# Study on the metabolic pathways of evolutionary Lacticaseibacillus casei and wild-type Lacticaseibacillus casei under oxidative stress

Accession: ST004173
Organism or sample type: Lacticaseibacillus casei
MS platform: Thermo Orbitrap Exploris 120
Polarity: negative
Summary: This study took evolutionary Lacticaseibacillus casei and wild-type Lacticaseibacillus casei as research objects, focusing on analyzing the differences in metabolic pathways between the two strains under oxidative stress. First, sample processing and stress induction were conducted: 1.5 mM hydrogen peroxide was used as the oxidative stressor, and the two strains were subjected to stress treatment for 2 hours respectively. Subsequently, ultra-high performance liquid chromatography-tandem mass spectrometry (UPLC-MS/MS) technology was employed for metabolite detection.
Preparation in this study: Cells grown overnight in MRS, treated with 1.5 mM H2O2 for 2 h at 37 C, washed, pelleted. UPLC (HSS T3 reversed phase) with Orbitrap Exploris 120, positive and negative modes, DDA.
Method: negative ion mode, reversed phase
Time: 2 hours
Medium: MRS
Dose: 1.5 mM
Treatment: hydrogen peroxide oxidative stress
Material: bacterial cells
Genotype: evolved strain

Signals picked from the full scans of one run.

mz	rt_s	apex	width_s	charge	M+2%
918.447	222	1.1e6	2	1	17
431.230	222	9.3e5	3	1	-
437.277	222	8.3e5	3	-	-
112.999	222	5.6e5	123	-	-
130.087	222	1.4e6	2	-	-
117.019	222	1.1e6	60	-	-
376.165	222	3.5e6	5	1	32
713.374	222	3.5e6	2	1	24
652.332	222	6.2e5	3	1	-
374.209	223	2.0e6	4	1	-
723.403	223	1.6e6	2	1	9
397.210	223	9.1e5	5	-	-
255.135	223	7.6e5	3	1	-
539.265	223	5.9e5	2	-	-
524.273	223	4.9e5	3	-	-
797.395	223	2.1e6	2	1	35
112.986	223	1.2e6	21	-	-
637.227	223	1.0e6	3	1	-
189.077	223	7.7e5	3	-	-
763.472	223	7.6e5	2	1	-
927.502	223	4.3e5	3	1	-
316.167	223	4.1e5	2	-	-
372.157	223	2.9e6	2	1	-
121.030	223	2.7e6	2	1	-
376.225	223	9.4e5	2	1	-
356.256	223	8.6e5	2	1	-
298.130	223	6.8e5	2	-	-
439.293	223	6.7e5	5	1	-
84.044	223	6.4e5	1	-	-
477.236	223	4.5e5	3	-	-
685.319	224	2.4e6	2	2	-
390.167	224	1.1e6	2	-	-
195.078	224	9.6e5	2	-	-
392.232	224	6.8e5	2	-	-
483.246	224	6.7e5	2	-	-
565.299	224	5.1e5	4	-	-
976.549	224	4.6e5	3	-	-
488.263	224	1.1e6	3	-	-
130.051	224	8.1e5	2	-	-
971.529	224	6.1e5	3	1	-
243.099	224	5.8e5	4	-	-
206.082	224	5.4e5	2	-	-
566.283	224	2.7e6	3	1	6
767.429	224	2.4e6	2	1	10
455.251	224	1.8e6	2	1	-
585.305	224	1.4e6	4	1	-
641.292	224	1.2e6	2	2	-
84.044	224	1.1e6	2	-	-
792.371	224	8.7e5	2	1	42
201.088	224	8.6e5	3	-	-
491.230	224	7.0e5	2	1	35
84.156	224	4.7e5	2	-	-
841.422	224	1.4e6	2	1	50
257.114	224	9.9e5	8	-	-
443.194	224	5.8e5	2	1	-
812.443	225	3.1e6	3	1	13
625.336	225	2.8e6	3	1	7
575.271	225	1.1e6	2	2	-
326.172	225	6.1e5	3	-	-
350.149	225	5.1e5	4	-	-
685.368	225	4.8e5	3	1	-
443.158	225	4.6e5	2	1	-
173.082	225	6.5e5	2	-	-
364.947	225	4.6e5	2	-	-
362.950	225	4.3e5	2	-	-
690.336	225	1.4e6	2	1	10
314.172	225	9.8e5	3	1	-
243.172	225	8.5e5	3	1	-
801.427	226	8.8e5	2	1	47
470.242	226	4.6e5	3	1	-
733.388	226	4.6e5	3	1	-
674.280	226	4.5e5	3	1	-
811.455	226	2.6e6	2	-	-
129.019	226	1.3e6	4	-	-
885.447	226	9.4e5	2	1	44
301.141	226	6.0e5	9	-	-
183.066	226	4.8e5	2	-	-
620.310	226	1.7e6	3	1	11
385.140	226	1.3e6	2	1	-
356.902	226	1.2e6	2	1	11
560.270	226	8.7e5	5	2	-
264.088	227	3.2e6	2	1	-
651.325	227	1.2e6	3	1	-
611.305	227	9.1e5	2	-	-
680.327	227	7.7e5	3	1	-
405.224	227	7.2e5	3	1	-
581.295	227	7.0e5	3	1	-
602.331	227	6.3e5	3	1	-
246.077	227	6.1e5	2	-	-
468.247	227	6.0e5	4	1	-
723.331	227	5.6e5	3	1	-
761.422	227	4.9e5	2	1	-
404.183	227	4.9e5	2	-	-
647.268	227	4.9e5	2	1	-
187.007	227	3.2e6	2	1	6
855.482	227	2.5e6	2	1	13
471.262	227	8.2e5	2	1	-
777.414	227	6.7e5	2	1	-
329.136	227	6.6e5	4	-	-
845.453	227	5.3e5	2	1	33
929.474	227	5.4e5	2	1	43
236.093	227	9.1e5	2	1	-
186.077	227	8.3e5	3	1	-
328.188	227	6.7e5	2	-	-
564.260	227	5.9e5	2	1	32
217.108	227	5.6e5	2	-	-
498.257	227	5.1e5	3	-	-
364.164	227	4.2e5	2	-	-
793.411	228	1.9e6	2	1	10
407.204	228	8.2e5	2	1	-
437.241	228	7.3e5	5	1	-
389.193	228	7.1e5	3	1	-
560.237	228	6.1e5	4	1	-
575.247	228	4.2e5	6	-	-
208.062	228	1.9e6	2	1	-
632.239	228	7.4e5	3	1	-
91.048	228	5.9e5	1	-	-
213.088	228	5.4e5	2	-	-
983.529	228	2.5e6	2	1	19
899.508	228	1.8e6	2	1	18
617.258	228	5.5e5	3	-	-
257.151	229	2.1e6	3	1	-
101.024	229	1.6e6	2	1	-
91.048	229	7.8e5	1	-	-
293.127	229	4.8e5	2	-	-
572.273	229	1.2e6	2	1	-
560.768	229	4.3e5	2	-	-
488.215	229	1.0e6	2	1	-
411.225	229	1.2e6	4	1	-
943.534	229	1.1e6	2	1	14
366.924	229	1.0e6	2	-	-
368.921	229	9.0e5	2	1	30
461.203	229	6.1e5	3	1	-
228.088	230	9.1e5	2	-	-
865.466	230	6.7e5	2	1	19
244.119	230	6.1e5	3	-	-
294.911	230	4.1e5	3	-	-
894.510	230	4.7e5	2	1	-
987.560	230	5.6e5	2	1	-
849.474	230	4.7e5	2	1	-
231.078	231	3.0e6	2	1	-
802.306	231	4.9e5	3	1	-
101.024	231	1.4e6	3	-	-
374.172	231	1.0e6	2	1	-
164.836	231	6.6e5	21	-	-
439.256	231	6.3e5	3	1	-
909.492	231	5.3e5	2	1	20
425.241	231	4.4e5	4	1	-
469.231	231	6.1e5	13	1	-
147.045	231	5.8e5	2	-	-
410.149	231	5.8e5	2	1	29
396.935	231	5.7e5	2	1	102
233.043	231	5.6e5	2	-	-
325.897	231	5.3e5	2	-	-
327.895	231	4.9e5	2	-	-
228.124	231	4.7e5	2	-	-
690.384	231	4.2e5	2	1	-
160.842	231	2.1e6	25	1	93
538.361	231	6.9e5	2	1	-
289.120	231	6.1e5	3	1	-
293.128	232	4.5e5	3	-	-
271.166	232	1.9e6	2	1	-
307.143	232	5.7e5	2	-	-
174.056	232	5.2e5	2	-	-
455.215	232	4.1e5	5	-	-
201.802	232	1.5e6	17	-	-
117.019	232	1.1e6	1	1	-
171.066	232	1.1e6	4	1	-
892.432	232	8.0e5	2	1	17
517.231	232	5.3e5	2	1	-
665.341	232	5.1e5	2	1	-
245.093	233	1.0e6	2	1	-
587.330	233	1.1e6	2	1	-
273.109	233	8.9e5	2	1	-
241.108	233	8.7e5	2	1	-
240.994	233	6.1e5	2	-	-
164.035	234	6.6e5	2	-	-
117.019	234	9.8e5	3	-	-
271.130	234	5.2e5	5	1	-
503.215	234	4.5e5	3	-	-
262.072	234	4.4e5	2	-	-
204.067	234	2.5e6	2	1	-
483.246	234	1.3e6	3	1	-
193.816	234	7.2e5	15	-	-
431.194	234	5.7e5	3	1	-
639.315	235	7.0e5	3	1	-
201.088	235	6.5e5	2	-	-
101.024	235	1.5e6	11	-	-
718.367	235	8.5e5	2	1	-
342.110	235	6.7e5	2	1	-
471.226	235	4.6e5	3	1	-
90.028	236	9.1e5	27	-	-
706.331	236	5.0e5	3	1	-
439.208	236	9.8e5	2	1	-
96.970	236	6.3e5	2	-	-
186.114	236	1.3e6	2	1	-
244.083	236	8.9e5	3	1	-
258.098	237	1.4e6	4	-	-
550.362	237	4.2e5	3	1	-
669.399	237	2.7e6	3	1	9
